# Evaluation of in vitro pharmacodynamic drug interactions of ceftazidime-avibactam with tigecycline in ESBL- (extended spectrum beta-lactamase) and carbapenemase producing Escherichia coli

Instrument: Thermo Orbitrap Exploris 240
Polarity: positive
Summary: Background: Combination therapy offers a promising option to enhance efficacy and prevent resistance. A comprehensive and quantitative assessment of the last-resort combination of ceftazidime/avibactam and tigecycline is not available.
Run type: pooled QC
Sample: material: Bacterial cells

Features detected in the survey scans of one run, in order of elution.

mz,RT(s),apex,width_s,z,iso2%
300.2026,401,3.9e6,8,-,-
553.3337,401,2.1e6,19,-,-
359.1444,401,1.6e6,6,-,-
401.1551,401,1.4e6,5,-,-
661.3756,401,1.3e6,5,-,-
380.1788,401,1.2e6,5,-,-
313.1325,401,9.7e5,8,-,-
245.1494,401,9.4e5,12,-,-
401.2867,401,8.8e5,40,-,-
354.1423,401,8.5e5,7,-,-
643.3649,401,7.6e5,5,-,-
476.2238,401,7.2e5,7,-,-
396.1528,401,6.2e5,4,-,-
673.3756,401,6.0e5,4,-,-
445.2651,401,6.0e5,5,-,-
245.1242,401,5.9e5,15,-,-
518.2340,401,5.5e5,5,-,-
523.2754,401,5.5e5,5,-,-
405.2239,401,5.4e5,7,-,-
123.1028,401,4.4e6,12,-,-
76.0940,401,2.8e6,11,-,-
156.0765,401,1.3e6,7,-,-
429.2704,401,1.2e6,7,1,-
338.1682,401,1.0e6,8,1,-
73.0777,401,5.8e5,12,-,-
383.2398,402,1.3e6,7,1,-
475.2215,402,9.2e5,6,-,-
178.0861,403,1.0e6,7,-,-
683.3711,403,7.1e5,10,-,-
554.3369,403,6.1e5,18,-,-
301.2059,403,5.4e5,8,-,-
344.1448,404,4.5e6,6,1,-
312.1663,404,9.8e5,7,-,-
366.1266,404,8.9e5,6,-,-
382.1006,404,5.8e5,6,-,-
459.2080,405,3.3e6,6,1,-
484.2871,405,2.9e6,7,1,-
305.1128,405,1.4e6,5,-,-
181.0970,405,1.0e6,11,-,-
483.1693,405,9.4e5,4,-,-
600.3339,405,9.4e5,9,-,-
198.1235,406,4.4e6,11,1,-
116.0868,406,2.6e6,4,-,-
116.0669,406,2.5e6,7,-,-
350.1700,406,9.5e5,7,-,-
116.0628,406,8.9e5,21,-,-
344.1812,406,7.1e5,8,-,-
116.0539,407,2.2e6,4,-,-
260.1602,408,4.7e6,5,1,-
116.0873,408,2.9e6,6,-,-
70.0636,408,1.4e6,4,-,-
116.1042,408,8.3e5,6,-,-
116.0620,408,7.3e5,11,-,-
116.0374,408,7.2e5,5,-,-
431.2496,408,7.1e5,31,-,-
298.1158,408,6.5e5,5,-,-
116.0562,408,6.5e5,16,-,-
255.1314,408,6.3e5,5,-,-
292.1652,409,5.1e6,7,1,-
116.0531,409,3.7e6,5,-,-
171.1126,409,1.3e6,6,-,-
535.2270,409,1.3e6,6,-,-
282.1419,409,1.2e6,5,-,-
375.2236,409,1.1e6,5,-,-
116.0784,409,9.9e5,18,-,-
401.1549,409,9.8e5,6,-,-
399.1080,409,7.0e5,11,-,-
568.3079,409,5.7e5,13,-,-
228.1452,410,5.0e6,7,1,-
461.2601,410,4.1e6,6,1,-
200.1140,410,3.6e6,6,-,-
519.2531,410,3.0e6,6,1,-
330.2020,410,2.8e6,6,-,-
275.2074,410,1.7e6,22,-,-
116.0645,410,1.6e6,6,-,-
376.1897,410,1.5e6,7,-,-
516.2178,410,1.2e6,4,-,-
296.1576,410,1.0e6,5,-,-
199.1439,410,9.9e5,7,-,-
171.1490,410,6.2e5,7,-,-
71.0620,410,6.1e5,17,-,-
116.0666,411,6.2e6,5,-,-
274.1758,411,6.0e6,5,1,-
117.0674,411,4.7e6,16,-,-
116.0876,411,2.8e6,8,-,-
116.0888,411,1.6e6,4,-,-
68.0493,411,1.0e6,6,-,-
223.1075,411,9.3e5,8,-,-
555.3125,411,9.2e5,12,-,-
211.1052,411,7.7e5,11,-,-
483.2419,411,5.4e5,6,-,-
425.1793,411,5.4e5,20,-,-
633.3805,412,6.1e5,4,-,-
417.2340,412,5.3e5,8,-,-
286.2121,413,3.4e6,9,-,-
365.1790,413,2.1e6,8,-,-
381.1530,413,1.1e6,8,-,-
74.0784,413,9.0e5,14,-,-
68.0493,413,7.0e5,9,-,-
570.3235,413,6.0e5,7,-,-
398.1684,414,4.8e6,6,1,8
213.1595,414,3.4e6,7,-,-
475.2756,414,2.7e6,7,1,-
185.1647,414,2.0e6,6,-,-
72.0795,414,1.1e6,5,-,-
412.1895,414,1.0e6,6,-,-
561.2909,414,8.2e5,4,-,-
645.4163,414,7.2e5,5,-,-
724.3841,414,7.0e5,5,-,-
623.3386,414,6.8e5,4,-,-
70.0728,414,6.2e5,13,-,-
574.3437,414,5.6e5,7,-,-
741.3993,415,4.8e6,5,1,-
702.4020,415,4.0e6,5,1,-
116.0538,415,3.9e6,6,-,-
517.2971,415,1.1e6,5,-,-
783.4122,415,1.1e6,4,-,-
182.0809,415,1.1e6,7,-,-
677.3492,415,9.4e5,7,1,-
86.0948,415,8.0e5,6,-,-
247.1284,415,7.3e5,5,-,-
148.0602,415,6.7e5,5,-,-
318.1444,416,5.7e6,9,1,-
458.1916,416,3.5e6,6,1,-
572.3282,416,3.0e6,7,1,-
228.4177,416,1.2e6,9,-,-
746.4276,416,9.8e5,6,-,-
312.1664,416,9.3e5,7,-,-
592.3546,416,8.3e5,7,-,-
143.1177,416,2.4e6,12,-,-
700.3862,416,1.9e6,4,-,-
739.3837,416,1.5e6,5,1,-
399.2345,416,9.8e5,7,-,-
715.3856,417,4.8e6,4,1,-
380.1787,417,4.2e6,5,1,-
118.0769,417,1.6e6,13,-,-
744.4122,417,1.5e6,5,1,-
271.1285,417,1.5e6,5,-,-
396.1527,417,1.3e6,7,-,-
515.2814,417,1.1e6,5,-,-
142.0860,417,5.8e5,21,-,-
346.1968,418,3.5e6,5,1,-
570.3121,418,2.0e6,5,1,-
409.2053,418,1.6e6,12,-,-
636.3256,418,6.0e5,6,-,-
629.3491,418,5.6e5,4,-,-
240.1340,419,1.8e6,7,-,-
513.2370,419,6.6e5,8,-,-
116.1040,419,6.5e5,7,-,-
503.2704,419,6.0e5,5,-,-
116.0396,419,5.2e5,9,-,-
442.1968,420,1.2e6,5,1,-
116.0796,420,7.5e5,16,-,-
275.1236,421,2.0e6,5,-,-
366.1768,421,1.9e6,7,-,-
195.0874,421,1.6e6,13,-,-
451.2182,421,1.0e6,5,-,-
495.2445,423,1.9e6,6,1,-
146.0599,423,6.1e5,11,-,-
281.1604,424,2.7e6,8,1,-
400.2188,424,1.6e6,8,1,96
217.1181,424,1.1e6,17,1,-
491.2526,424,8.4e5,8,1,-
177.1020,424,7.0e5,5,-,-
469.2037,424,5.9e5,7,-,-
187.1075,425,2.9e6,21,-,-
509.2599,425,1.3e6,5,1,-
599.3390,425,1.3e6,12,1,-
378.1690,426,4.2e6,6,1,-
382.1969,426,3.7e6,8,-,-
267.1336,426,1.4e6,6,-,-
246.1445,426,1.4e6,6,-,-
446.1892,426,5.4e5,6,-,-
507.2442,427,1.4e6,19,-,-
317.1815,427,6.1e5,6,-,-
302.1819,428,9.2e5,7,-,-
417.1798,428,7.0e5,6,1,-
104.0527,429,1.8e6,7,-,-
477.2368,429,9.9e5,8,1,-
566.2924,429,9.4e5,7,1,-
173.0919,429,8.3e5,6,-,-
470.2603,429,7.0e5,6,-,-
353.1816,429,5.8e5,6,-,-
571.3442,429,5.7e5,6,-,-
459.2554,429,5.4e5,6,-,-
334.1969,429,5.3e5,6,-,-
310.1758,429,5.3e5,14,-,-
399.2347,429,5.0e6,6,1,-
496.2872,429,1.6e6,9,1,10
489.2548,429,8.9e5,7,1,-
272.1966,430,5.9e6,6,1,-
358.1606,430,1.8e6,5,1,-
371.2285,430,1.2e6,6,1,-
230.0921,430,9.8e5,13,1,-
313.1213,431,1.3e6,7,1,-
463.2156,431,1.2e6,10,1,-
71.0683,431,9.5e5,4,-,-
356.1448,431,8.0e5,6,-,-
513.2813,432,3.4e6,10,1,-
143.1177,432,2.7e6,6,1,-
